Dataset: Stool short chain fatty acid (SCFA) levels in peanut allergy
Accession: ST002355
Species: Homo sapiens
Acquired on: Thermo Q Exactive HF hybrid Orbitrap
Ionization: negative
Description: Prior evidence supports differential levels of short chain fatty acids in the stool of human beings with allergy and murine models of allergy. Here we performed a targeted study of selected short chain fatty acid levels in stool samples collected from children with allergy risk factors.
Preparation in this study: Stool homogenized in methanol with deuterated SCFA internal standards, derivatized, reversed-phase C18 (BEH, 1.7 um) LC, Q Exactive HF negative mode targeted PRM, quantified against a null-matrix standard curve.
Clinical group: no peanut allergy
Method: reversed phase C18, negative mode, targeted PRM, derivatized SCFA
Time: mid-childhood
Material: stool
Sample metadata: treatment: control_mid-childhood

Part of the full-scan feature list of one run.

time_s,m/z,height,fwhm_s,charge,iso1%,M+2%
522,240.0890,2.7e4,6,-,-,-
522,183.0670,2.6e4,6,-,-,-
522,267.1001,2.5e4,1,-,-,-
522,215.0935,2.4e4,4,-,-,-
522,282.1110,2.4e4,4,-,-,-
522,192.0773,2.4e4,6,-,-,-
522,214.0830,2.3e4,7,-,-,-
522,223.0736,2.2e4,3,-,-,-
522,256.0841,2.0e4,5,-,-,-
522,270.0998,1.8e4,4,-,-,-
522,256.0952,1.8e4,1,-,-,-
522,281.1157,1.6e4,1,-,-,-
522,312.1217,1.6e4,3,-,-,-
522,174.0414,1.5e4,4,-,-,-
522,249.0993,1.5e4,10,-,-,-
522,238.0732,1.4e4,6,-,-,-
522,212.0672,1.4e4,13,-,-,-
522,184.0277,1.3e4,4,-,-,-
522,188.0460,1.3e4,7,-,-,-
522,298.1059,1.3e4,6,-,-,-
522,260.0790,1.3e4,4,-,-,-
522,284.1267,1.2e4,2,-,-,-
522,197.0828,1.2e4,10,-,-,-
522,286.1059,1.2e4,6,-,-,-
522,275.0900,1.2e4,6,-,-,-
522,190.0809,1.2e4,8,-,-,-
522,280.0953,1.1e4,5,-,-,-
522,279.1001,1.1e4,3,-,-,-
522,310.1061,1.1e4,5,-,-,-
522,176.0934,1.1e4,9,-,-,-
522,233.1042,1.1e4,6,-,-,-
522,278.1161,1.1e4,8,-,-,-
522,192.0408,1.1e4,4,-,-,-
522,272.1156,1.0e4,4,-,-,-
522,214.1095,1.0e4,6,-,-,-
522,238.0945,1.0e4,4,-,-,-
522,269.0795,1.0e4,2,-,-,-
522,309.1220,1.0e4,4,-,-,-
522,308.1267,1.0e4,6,-,-,-
525,379.2340,2.4e4,14,-,-,-
525,182.9209,2.1e4,8,-,-,-
525,191.9312,1.0e4,12,-,-,-
526,456.1278,1.4e4,4,-,-,-
526,483.9969,1.1e4,4,-,-,-
526,218.0680,5.1e4,1,-,-,-
526,255.1000,5.0e4,1,-,-,-
526,241.0842,4.6e4,1,-,-,-
526,200.0573,4.4e4,1,-,-,-
526,200.0937,4.4e4,1,-,-,-
526,203.0934,4.1e4,1,-,-,-
526,180.0771,3.8e4,1,-,-,-
526,164.0569,3.5e4,1,-,-,-
526,162.0776,3.4e4,1,-,-,-
526,199.0734,3.1e4,1,-,-,-
526,158.0351,2.9e4,1,-,-,-
526,235.0835,2.9e4,1,-,-,-
526,156.0558,2.8e4,1,-,-,-
526,188.0936,2.8e4,1,-,-,-
526,247.0836,1.8e4,1,-,-,-
526,277.1055,1.5e4,20,-,-,-
526,239.0685,1.4e4,1,-,-,-
526,280.0953,1.4e4,2,-,-,-
526,215.1047,1.4e4,1,-,-,-
526,170.8701,1.3e4,46,-,-,-
526,233.0790,1.2e4,2,-,-,-
526,204.0520,1.1e4,2,-,-,-
526,388.1033,2.1e4,5,-,-,-
527,310.1602,4.9e4,5,1,16,-
527,450.1020,2.8e4,5,-,-,-
527,262.9118,1.7e4,60,-,-,-
527,219.9229,1.5e4,5,-,-,-
527,232.7637,1.1e4,19,-,-,-
527,455.0938,5.1e4,5,1,22,-
527,485.0736,1.0e4,4,-,-,-
528,174.9964,1.1e4,3,-,-,-
529,182.8994,1.4e4,61,-,-,-
530,217.0728,5.8e4,1,-,-,-
530,255.1000,5.8e4,1,-,-,-
530,241.0842,5.8e4,1,-,-,-
530,219.0884,5.5e4,1,-,-,-
530,199.0620,5.2e4,1,-,-,-
530,244.0839,5.2e4,1,-,-,-
530,200.0572,5.1e4,1,-,-,-
530,243.0999,4.9e4,2,-,-,-
530,226.0732,4.9e4,1,-,-,-
530,169.0512,4.9e4,1,-,-,-
530,246.0996,4.9e4,2,-,-,-
530,218.0680,4.9e4,4,-,-,-
530,199.0734,4.6e4,1,-,-,-
530,183.0670,4.6e4,1,-,-,-
530,196.0624,4.5e4,1,-,-,-
530,155.0354,4.4e4,2,-,-,-
530,167.0566,4.4e4,2,-,-,-
530,259.0949,4.4e4,1,-,-,-
530,172.0509,4.2e4,2,-,-,-
530,242.1046,4.1e4,1,-,-,-
530,190.0616,4.1e4,2,-,-,-
530,156.0558,3.9e4,1,-,-,-
530,185.0463,3.9e4,1,-,-,-
530,211.0734,3.9e4,2,-,-,-
530,178.0727,3.8e4,2,-,-,-
530,181.0725,3.8e4,2,-,-,-
530,158.0351,3.7e4,2,-,-,-
530,240.0890,3.6e4,1,-,-,-
530,213.0778,3.6e4,1,-,-,-
530,271.0951,3.5e4,1,-,-,-
530,282.1110,3.5e4,1,-,-,-
530,221.0678,3.4e4,1,-,-,-
530,273.1107,3.4e4,1,-,-,-
530,258.0997,3.2e4,1,-,-,-
530,285.1107,3.0e4,2,-,-,-
530,215.0935,3.0e4,1,-,-,-
530,212.0574,2.9e4,1,-,-,-
530,189.0412,2.9e4,2,-,-,-
530,257.1157,2.7e4,5,-,-,-
530,256.0840,2.7e4,1,-,-,-
530,236.0788,2.4e4,1,-,-,-
530,223.0735,2.2e4,9,-,-,-
530,296.1266,2.2e4,3,-,-,-
530,294.1112,2.1e4,3,-,-,-
530,182.0466,2.1e4,2,-,-,-
530,238.0733,2.0e4,2,-,-,-
530,204.0520,1.8e4,7,-,-,-
530,287.1264,1.8e4,3,-,-,-
530,235.0738,1.8e4,2,-,-,-
530,297.1106,1.7e4,8,-,-,-
530,280.0952,1.7e4,8,-,-,-
530,308.1267,1.7e4,2,-,-,-
530,270.0998,1.7e4,8,-,-,-
530,181.0515,1.6e4,8,-,-,-
530,227.0936,1.6e4,3,-,-,-
530,252.0891,1.6e4,8,-,-,-
530,188.0823,1.6e4,7,-,-,-
530,233.1042,1.6e4,14,-,-,-
530,301.1055,1.6e4,12,-,-,-
530,310.1061,1.6e4,8,-,-,-
530,309.1220,1.5e4,15,-,-,-
530,269.0794,1.5e4,9,-,-,-
530,272.1155,1.5e4,8,-,-,-
530,211.0623,1.5e4,4,-,-,-
530,163.0697,1.4e4,2,-,-,-
530,195.0671,1.4e4,7,-,-,-
530,279.1001,1.4e4,5,-,-,-
530,238.0946,1.4e4,2,-,-,-
530,265.0944,1.4e4,9,-,-,-
530,219.0996,1.4e4,2,-,-,-
530,212.0672,1.4e4,9,-,-,-
530,254.1160,1.4e4,2,-,-,-
530,233.0790,1.3e4,8,-,-,-
530,225.0993,1.3e4,9,-,-,-
530,324.1216,1.3e4,8,-,-,-
530,239.0683,1.3e4,8,-,-,-
530,267.1104,1.2e4,1,-,-,-
530,275.0900,1.2e4,16,-,-,-
530,241.1206,1.2e4,1,-,-,-
530,192.0520,1.2e4,8,-,-,-
530,265.0845,1.2e4,2,-,-,-
530,250.0845,1.2e4,2,-,-,-
530,186.0418,1.1e4,11,-,-,-
530,195.0520,1.1e4,5,-,-,-
530,214.1095,1.1e4,4,-,-,-
530,225.0548,1.1e4,2,-,-,-
530,303.1212,1.1e4,8,-,-,-
530,224.0788,1.1e4,2,-,-,-
530,199.0388,1.0e4,2,-,-,-
530,306.1111,1.0e4,3,-,-,-
530,201.0413,1.0e4,3,-,-,-
530,326.1373,1.0e4,3,-,-,-
530,205.0089,1.1e4,48,-,-,-
531,174.9963,1.2e4,12,-,-,-
532,171.8312,2.1e4,5,-,-,-
532,182.9210,1.9e4,20,-,-,-
532,216.0521,1.4e4,12,-,-,-
532,202.0618,1.3e4,8,-,-,-
532,287.0898,1.2e4,11,-,-,-
533,203.0682,1.6e4,5,-,-,-
533,155.0565,1.3e4,3,-,-,-
533,321.1219,1.1e4,5,-,-,-
533,251.0786,1.0e4,11,-,-,-
534,196.9213,1.0e4,14,-,-,-
534,323.1375,1.6e4,5,-,-,-
534,206.1043,1.4e4,9,-,-,-
534,174.0247,1.2e4,4,-,-,-
534,294.8703,1.1e4,18,-,-,-
534,217.0920,1.1e4,2,-,-,-
534,220.0725,1.1e4,3,-,-,-
534,162.0413,1.0e4,8,-,-,-
534,244.1203,9.9e3,5,-,-,-
535,195.0520,1.3e4,3,-,-,-
535,172.0702,1.2e4,13,-,-,-
535,211.0623,1.2e4,3,-,-,-
535,211.0388,1.2e4,11,-,-,-
535,208.0625,1.2e4,9,-,-,-
535,153.0773,1.2e4,12,-,-,-
535,219.0521,1.2e4,7,-,-,-
535,258.1108,1.1e4,8,-,-,-
535,295.1060,1.1e4,4,-,-,-
535,225.0549,1.1e4,8,-,-,-
535,278.1160,1.1e4,5,-,-,-
535,224.0789,1.1e4,4,-,-,-
